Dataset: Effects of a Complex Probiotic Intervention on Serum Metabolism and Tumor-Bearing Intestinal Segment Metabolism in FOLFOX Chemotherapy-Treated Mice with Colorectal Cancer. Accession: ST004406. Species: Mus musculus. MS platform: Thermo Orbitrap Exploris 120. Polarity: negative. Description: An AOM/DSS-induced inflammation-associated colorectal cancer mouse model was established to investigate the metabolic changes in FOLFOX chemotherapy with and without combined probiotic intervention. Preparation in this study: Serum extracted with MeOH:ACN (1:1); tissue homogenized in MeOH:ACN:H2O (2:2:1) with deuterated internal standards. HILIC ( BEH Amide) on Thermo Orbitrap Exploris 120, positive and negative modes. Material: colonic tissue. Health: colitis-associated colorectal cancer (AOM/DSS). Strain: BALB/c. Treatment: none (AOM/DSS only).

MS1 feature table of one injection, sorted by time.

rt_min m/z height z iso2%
3.94 143.991 5.4e5 - -
3.94 172.957 3.3e5 - -
3.94 323.027 2.4e5 - -
3.94 154.947 2.4e5 - -
3.94 219.062 2.3e5 - -
3.94 202.035 2.3e5 - -
3.94 278.000 2.1e5 - -
3.94 203.022 2.0e5 - -
3.94 295.993 1.6e5 - -
3.94 178.972 1.6e5 - -
3.94 171.006 1.5e5 - -
3.94 166.983 1.4e5 - -
3.94 377.997 1.4e5 - -
3.94 282.957 1.4e5 - -
3.94 362.022 1.3e5 - -
3.94 343.015 1.2e5 - -
3.94 219.977 1.0e5 - -
3.94 237.950 8.8e4 - -
3.94 364.997 8.5e4 - -
3.95 306.076 5.1e5 - -
3.95 96.969 4.5e5 - -
3.95 353.076 4.4e5 - -
3.95 313.930 4.1e5 - -
3.95 260.088 2.2e5 - -
3.95 343.068 2.2e5 - -
3.95 276.931 1.3e5 - -
3.95 307.114 1.0e5 - -
3.95 198.954 9.7e4 - -
3.95 226.011 9.4e4 - -
3.97 288.949 1.1e6 - -
3.97 191.019 9.3e5 - -
3.97 321.086 8.9e5 - -
3.97 210.972 7.2e5 - -
3.97 270.938 3.6e5 - -
3.97 244.141 3.0e5 - -
3.97 287.952 2.6e5 - -
3.97 272.882 2.5e5 - -
3.97 282.947 2.2e5 - -
3.97 257.006 1.8e5 - -
3.97 132.995 1.8e5 - -
3.97 209.975 1.7e5 - -
3.97 282.974 1.7e5 - -
3.97 289.949 1.2e5 - -
3.97 366.925 9.6e4 - -
3.97 313.003 9.4e4 - -
3.97 235.008 8.1e4 - -
3.98 118.941 2.9e5 - -
3.98 419.053 2.5e5 - -
3.98 356.004 1.8e5 - -
3.98 130.014 1.3e5 - -
3.98 174.004 9.7e4 - -
3.99 238.879 2.2e5 - -
3.99 348.813 9.9e4 - -
4.00 1097.848 8.0e5 - -
4.00 79.957 7.8e5 - -
4.00 156.926 6.8e5 - -
4.00 982.854 6.1e5 1 -
4.00 505.854 6.0e5 - -
4.00 620.848 5.6e5 - -
4.00 176.933 5.0e5 - -
4.00 735.841 4.9e5 - -
4.00 926.356 4.7e5 - -
4.00 198.918 4.6e5 - -
4.00 810.363 4.6e5 - -
4.00 965.827 4.3e5 - -
4.00 175.936 4.3e5 1 -
4.00 974.342 4.1e5 - -
4.00 294.889 3.7e5 - -
4.00 850.834 3.6e5 - -
4.00 198.927 3.6e5 - -
4.00 752.868 3.5e5 - -
4.00 1156.343 3.3e5 - -
4.00 390.860 3.2e5 - -
4.00 1031.837 3.1e5 - -
4.00 178.912 2.7e5 - -
4.00 407.887 2.4e5 - -
4.00 1042.351 2.2e5 - -
4.00 852.832 2.2e5 - -
4.00 1116.221 1.9e5 - -
4.00 870.340 1.8e5 1 -
4.00 967.827 1.7e5 - -
4.00 312.880 1.6e5 - -
4.00 196.913 1.1e5 - -
4.00 927.307 8.0e4 - -
4.01 867.861 7.7e5 1 -
4.01 916.844 4.3e5 1 48
4.01 811.362 4.1e5 - -
4.01 138.970 1.6e5 - -
4.01 197.921 1.6e5 - -
4.01 812.844 1.6e5 - -
4.01 985.340 1.4e5 - -
4.01 1100.331 1.3e5 1 -
4.01 622.844 1.2e5 - -
4.01 927.840 1.2e5 - -
4.01 95.976 1.1e5 - -
4.01 237.882 9.7e4 - -
4.01 625.802 9.6e4 - -
4.01 356.831 8.7e4 - -
4.01 862.825 7.5e4 - -
4.03 254.893 1.0e6 - -
4.03 330.840 6.8e5 - -
4.03 179.882 3.5e5 - -
4.03 276.875 3.4e5 - -
4.03 276.841 2.3e5 - -
4.03 196.910 1.8e5 - -
4.03 256.889 1.4e5 - -
4.03 396.824 1.4e5 - -
4.03 976.821 1.4e5 - -
4.03 919.323 1.3e5 - -
4.03 261.835 1.3e5 - -
4.03 374.842 8.6e4 - -
4.03 526.778 8.5e4 - -
4.03 467.004 8.5e4 - -
4.04 450.800 8.7e5 - -
4.04 218.904 8.5e5 - -
4.04 434.825 8.2e5 - -
4.04 330.850 7.3e5 - -
4.04 96.964 6.0e5 - -
4.04 412.842 4.9e5 - -
4.04 434.811 2.8e5 1 50
4.04 368.805 2.6e5 - -
4.04 234.879 2.6e5 - -
4.04 452.796 2.4e5 - -
4.04 428.817 2.3e5 - -
4.04 220.938 2.0e5 - -
4.04 218.912 1.9e5 - -
4.04 466.772 1.9e5 - -
4.04 548.766 1.7e5 - -
4.04 332.846 1.6e5 - -
4.04 260.838 1.5e5 - -
4.04 217.908 1.4e5 - -
4.04 332.835 1.2e5 - -
4.04 414.837 1.2e5 - -
4.04 412.798 8.6e4 - -
4.04 430.812 7.5e4 - -
4.05 196.885 8.1e5 - -
4.05 592.729 6.2e5 - -
4.05 488.754 4.8e5 - -
4.05 576.755 3.7e5 - -
4.05 354.827 3.6e5 - -
4.05 570.747 3.4e5 - -
4.05 608.703 2.8e5 - -
4.05 458.802 2.1e5 - -
4.05 606.072 2.0e5 - -
4.05 490.751 1.8e5 - -
4.05 586.719 1.7e5 - -
4.05 276.917 1.3e5 - -
4.05 197.884 1.2e5 - -
4.05 369.038 1.0e5 - -
4.05 251.866 9.6e4 - -
4.05 274.103 8.4e4 - -
4.06 238.890 5.4e5 - -
4.06 218.944 3.9e5 - -
4.06 118.942 3.4e5 - -
4.06 178.963 3.4e5 - -
4.06 288.986 2.9e5 - -
4.06 103.003 2.8e5 - -
4.06 358.838 2.8e5 - -
4.06 254.864 2.3e5 - -
4.06 374.812 2.2e5 - -
4.06 178.950 2.1e5 - -
4.06 254.910 1.7e5 - -
4.06 478.788 1.2e5 - -
4.06 217.947 9.9e4 - -
4.06 273.940 9.8e4 - -
4.06 402.027 9.4e4 - -
4.06 254.948 8.5e4 - -
4.06 254.902 7.8e4 - -
4.06 374.897 7.5e4 - -
4.08 431.025 7.0e5 - -
4.08 200.944 5.7e5 - -
4.08 251.958 5.1e5 - -
4.08 181.937 3.7e5 - -
4.08 270.924 3.6e5 - -
4.08 444.021 3.2e5 - -
4.08 260.872 3.0e5 - -
4.08 276.846 2.4e5 - -
4.08 253.914 2.1e5 - -
4.08 348.901 1.8e5 - -
4.08 208.952 1.7e5 - -
4.08 288.887 1.4e5 - -
4.08 260.953 1.4e5 - -
4.08 350.882 1.3e5 - -
4.08 251.979 1.3e5 - -
4.08 328.885 1.1e5 - -
4.08 230.934 1.0e5 - -
4.08 197.911 7.9e4 - -
4.09 266.957 9.5e5 - -
4.09 346.054 7.3e5 1 -
4.09 268.915 4.4e5 - -
4.09 312.855 4.2e5 - -
4.09 153.990 3.8e5 - -
4.09 310.854 3.2e5 - -
4.09 453.006 2.9e5 - -
4.09 309.855 2.8e5 - -
4.09 196.894 2.8e5 - -
4.09 306.856 2.5e5 - -
4.09 208.937 2.4e5 - -
4.09 298.921 2.3e5 - -
4.09 282.947 2.3e5 - -
